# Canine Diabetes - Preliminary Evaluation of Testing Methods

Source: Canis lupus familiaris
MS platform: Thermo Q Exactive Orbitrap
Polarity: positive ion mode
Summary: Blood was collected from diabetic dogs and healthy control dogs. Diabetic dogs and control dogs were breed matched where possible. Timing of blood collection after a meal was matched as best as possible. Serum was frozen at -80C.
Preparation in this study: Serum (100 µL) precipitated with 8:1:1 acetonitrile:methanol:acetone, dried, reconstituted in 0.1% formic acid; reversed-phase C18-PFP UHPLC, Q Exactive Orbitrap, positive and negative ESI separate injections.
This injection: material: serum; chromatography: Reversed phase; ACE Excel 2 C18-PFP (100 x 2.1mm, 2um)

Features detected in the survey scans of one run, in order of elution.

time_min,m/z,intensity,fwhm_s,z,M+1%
0.86,147.065,1.0e6,6,-,-
0.86,143.526,4.8e5,2,-,-
0.86,235.092,3.2e5,2,-,-
0.86,188.102,2.7e5,2,-,-
0.86,273.047,2.6e5,1,-,-
0.86,198.025,2.0e5,2,-,-
0.86,365.104,1.9e5,2,-,-
0.86,196.546,1.9e5,2,-,-
0.86,114.091,1.7e5,3,-,-
0.86,147.022,1.4e6,2,-,-
0.86,246.144,5.1e5,1,-,-
0.86,334.232,2.3e5,1,-,-
0.86,295.102,2.2e5,2,-,-
0.86,153.091,2.1e5,14,-,-
0.86,159.112,2.0e5,2,-,-
0.86,161.092,7.8e5,2,-,-
0.86,103.050,5.5e5,3,-,-
0.86,199.063,2.2e5,2,-,-
0.87,88.076,5.3e5,16,-,-
0.87,125.096,3.7e5,21,-,-
0.87,330.138,3.0e5,2,-,-
0.87,142.086,1.8e5,2,-,-
0.87,254.149,1.3e6,1,1,14
0.87,115.039,4.7e5,244,-,-
0.87,72.081,2.7e5,2,-,-
0.87,149.940,2.7e5,16,-,-
0.87,157.536,1.9e5,3,-,-
0.87,226.118,5.4e5,2,-,-
0.88,186.956,2.8e5,15,-,-
0.88,181.154,1.8e5,2,-,-
0.88,112.062,1.7e5,2,-,-
0.88,278.080,9.0e5,2,1,12
0.88,106.086,5.4e5,2,-,-
0.88,110.009,1.7e5,15,-,-
0.88,138.079,6.2e5,2,-,-
0.88,183.076,5.6e5,2,-,-
0.88,88.039,3.8e5,8,-,-
0.89,263.145,1.2e6,2,1,10
0.89,100.029,2.9e5,16,-,-
0.89,152.141,2.7e5,2,-,-
0.89,87.079,1.7e5,2,-,-
0.89,207.145,6.4e5,2,-,-
0.89,98.057,4.4e5,2,-,-
0.89,72.055,2.8e5,2,-,-
0.89,216.029,2.2e5,2,-,-
0.89,143.958,1.8e5,4,-,-
0.89,276.118,1.1e6,3,-,-
0.89,263.170,3.7e5,2,-,-
0.89,104.034,2.3e5,3,-,-
0.90,90.055,7.5e5,3,-,-
0.90,245.135,5.4e5,2,-,-
0.90,268.165,4.0e5,2,-,-
0.90,70.013,8.1e5,4,-,-
0.90,123.594,5.0e5,2,-,-
0.90,127.112,2.7e5,16,-,-
0.91,81.521,9.3e5,6,-,-
0.91,130.086,7.6e5,3,-,-
0.91,245.160,7.4e5,1,-,-
0.91,231.144,2.6e5,2,-,-
0.91,154.083,2.3e5,2,-,-
0.91,198.018,2.2e5,2,-,-
0.91,147.112,2.0e5,2,-,-
0.91,226.091,1.9e5,2,-,-
0.91,153.528,1.7e5,3,-,-
0.91,158.961,9.5e5,20,-,-
0.91,249.106,8.7e5,2,-,-
0.91,125.060,2.7e5,17,-,-
0.91,86.071,2.6e5,2,-,-
0.91,176.971,2.5e5,14,-,-
0.91,191.102,2.0e5,3,-,-
0.91,211.043,1.0e6,2,-,-
0.91,143.526,9.6e5,2,-,-
0.91,128.521,7.7e5,2,-,-
0.91,98.512,2.5e5,14,-,-
0.91,231.133,2.5e5,2,-,-
0.91,90.091,2.3e5,2,-,-
0.91,212.100,2.0e5,2,-,-
0.91,298.175,1.8e5,2,-,-
0.92,143.056,7.5e5,2,-,-
0.92,173.092,5.9e5,3,-,-
0.92,137.526,5.0e5,3,-,-
0.92,131.081,3.1e5,2,-,-
0.92,123.044,2.2e5,16,-,-
0.92,71.024,1.8e5,2,-,-
0.92,70.013,1.0e6,13,-,-
0.92,206.088,9.5e5,2,-,-
0.92,293.206,8.6e5,2,1,15
0.92,237.180,4.1e5,2,-,-
0.92,139.963,3.7e5,16,-,-
0.92,136.507,3.4e5,2,-,-
0.92,155.034,2.4e5,1,-,-
0.92,274.091,1.9e5,3,-,-
0.92,186.087,2.8e5,2,-,-
0.92,169.122,2.2e5,11,-,-
0.92,180.989,1.8e5,14,-,-
0.92,243.003,1.8e5,3,-,-
0.93,163.110,1.1e6,2,-,-
0.93,148.536,2.0e5,2,-,-
0.93,111.039,2.9e5,9,-,-
0.93,108.536,2.6e5,8,-,-
0.93,162.328,2.3e5,2,-,-
0.93,161.894,1.9e5,1,-,-
0.93,177.979,1.8e5,12,-,-
0.94,85.028,7.5e5,1,-,-
0.94,81.521,6.7e5,1,-,-
0.94,82.026,1.9e5,14,-,-
0.94,176.091,4.7e5,3,-,-
0.94,279.191,4.3e5,2,1,13
0.94,158.003,4.2e5,15,-,-
0.94,100.033,3.6e5,13,-,-
0.94,200.995,2.6e5,14,-,-
0.94,132.003,2.1e5,15,-,-
0.94,121.049,2.1e5,2,-,-
0.94,210.060,9.3e5,2,-,-
0.94,184.985,5.9e5,16,-,-
0.94,97.076,3.7e5,2,-,-
0.94,162.997,2.0e5,14,-,-
0.94,145.035,1.7e5,14,-,-
0.95,166.026,8.1e5,2,2,16
0.95,215.016,3.2e5,2,-,-
0.95,154.518,2.1e5,2,-,-
0.95,168.032,5.0e5,2,-,-
0.95,127.050,8.9e5,2,1,5
0.95,150.014,3.9e5,16,-,-
0.95,126.022,1.8e5,3,-,-
0.95,130.034,1.8e5,4,-,-
0.96,132.065,7.9e5,3,-,-
0.96,197.089,4.6e5,2,-,-
0.96,112.076,4.3e5,2,-,-
0.96,138.022,1.8e5,2,-,-
0.96,160.060,1.8e5,2,-,-
0.96,218.045,1.8e5,2,-,-
0.96,129.102,1.7e5,2,-,-
0.97,201.061,4.4e5,2,-,-
0.98,184.071,6.8e5,2,-,-
0.98,118.526,5.4e5,4,-,-
0.98,205.001,4.4e5,4,-,-
0.98,121.028,2.8e5,4,-,-
0.98,190.082,1.9e5,3,-,-
0.99,109.520,1.0e6,4,-,-
0.99,143.031,3.8e5,5,-,-
0.99,282.118,2.6e5,2,-,-
0.99,220.974,2.5e5,4,-,-
0.99,233.124,4.8e5,2,-,-
0.99,113.071,1.7e5,3,-,-
1.00,156.042,2.8e5,8,-,-
1.00,239.123,9.3e5,2,-,-
1.00,139.982,7.3e5,20,-,-
1.00,166.084,6.7e5,2,-,-
1.00,165.123,3.2e5,3,-,-
1.00,212.102,3.0e5,2,-,-
1.00,261.105,2.4e5,2,-,-
1.00,185.030,3.0e5,2,-,-
1.00,116.966,2.9e5,15,-,-
1.01,125.023,2.4e5,7,-,-
1.01,174.076,2.1e5,3,-,-
1.01,126.998,2.1e5,15,-,-
1.02,175.071,1.3e6,3,1,7
1.02,158.045,4.9e5,3,-,-
1.02,197.053,2.5e5,3,-,-
1.02,192.086,2.2e5,3,-,-
1.02,136.531,2.1e5,2,-,-
1.02,240.134,5.2e5,2,1,14
1.03,173.165,7.6e5,3,1,10
1.03,120.981,4.7e5,15,-,-
1.03,167.012,5.8e5,16,-,-
1.04,125.071,1.3e6,3,1,7
1.04,189.123,8.2e5,2,1,9
1.04,128.070,1.2e6,3,1,7
1.05,146.045,1.0e6,3,1,6
1.05,200.097,4.4e5,2,2,19
1.05,128.019,4.0e5,14,-,-
1.05,146.081,4.0e5,3,-,-
1.05,128.034,3.7e5,3,-,-
1.05,116.510,2.8e5,2,-,-
1.05,138.599,3.0e5,2,-,-
1.06,157.974,2.1e5,13,-,-
1.06,190.107,1.2e6,3,1,9
1.07,129.026,1.1e6,2,-,-
1.07,117.518,5.5e5,2,-,-
1.07,122.019,4.4e5,20,-,-
1.07,106.050,3.1e5,2,-,-
1.07,295.095,2.7e5,2,1,15
1.07,186.980,2.5e5,15,-,-
1.07,123.026,2.4e5,2,-,-
1.07,170.042,2.2e5,3,-,-
1.07,126.066,7.2e5,1,-,-
1.07,91.027,5.5e5,14,-,-
1.07,108.513,1.9e5,2,-,-
1.07,171.149,1.8e5,10,-,-
1.07,120.020,1.8e5,2,-,-
1.07,189.073,4.2e5,1,-,-
1.07,174.087,2.8e5,2,-,-
1.07,99.003,1.9e5,15,-,-
1.08,131.117,5.5e5,2,-,-
1.08,249.107,3.9e5,2,-,-
1.09,261.094,6.3e5,3,-,-
1.09,197.053,3.4e5,1,-,-
1.09,220.068,3.3e5,1,-,-
1.09,178.053,2.9e5,2,-,-
